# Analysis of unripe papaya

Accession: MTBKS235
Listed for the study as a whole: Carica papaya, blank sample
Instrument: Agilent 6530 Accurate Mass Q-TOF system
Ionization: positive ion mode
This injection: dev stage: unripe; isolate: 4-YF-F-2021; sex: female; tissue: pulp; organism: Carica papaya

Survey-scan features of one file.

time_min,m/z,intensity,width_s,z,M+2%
25.64,240.131,1.5e3,17,-,-
25.65,200.236,2.0e3,7,-,-
25.65,205.141,1.3e3,12,-,-
25.65,288.287,1.8e3,5,-,-
25.67,302.268,1.5e3,4,-,-
25.67,198.937,1.3e3,2,-,-
25.69,237.111,2.0e3,8,-,-
25.74,171.147,1.3e3,29,-,-
25.75,219.183,1.4e3,4,-,-
25.76,267.195,3.2e3,7,-,-
25.76,270.173,1.3e3,2,-,-
25.78,114.091,1.3e3,23,-,-
25.79,237.114,1.5e3,3,-,-
25.80,117.088,1.6e3,2,-,-
25.82,228.195,1.8e3,26,-,-
25.84,237.111,1.6e3,3,-,-
25.89,168.050,2.7e3,26,-,-
25.92,117.091,1.3e3,14,-,-
25.94,387.178,1.7e3,7,-,-
25.96,240.131,1.4e3,7,-,-
25.97,270.169,1.3e3,9,-,-
25.98,143.000,2.2e3,134,-,-
26.00,171.146,1.3e3,3,-,-
26.02,225.193,2.5e3,6,-,-
26.02,115.075,1.3e3,3,-,-
26.05,223.988,1.8e3,9,-,-
26.08,128.023,1.3e3,20,-,-
26.10,223.988,1.6e3,9,-,-
26.11,152.036,1.4e3,3,-,-
26.13,430.203,1.6e3,7,-,-
26.13,407.214,1.6e3,6,-,-
26.13,427.135,3.2e3,7,-,-
26.14,455.153,2.0e3,5,-,-
26.14,488.256,1.8e3,5,-,-
26.14,487.249,1.3e3,2,-,-
26.14,390.186,1.9e3,6,-,-
26.14,129.053,1.8e3,6,-,-
26.14,205.077,1.7e3,5,-,-
26.14,795.330,1.5e3,3,1,-
26.14,122.067,1.3e3,5,-,-
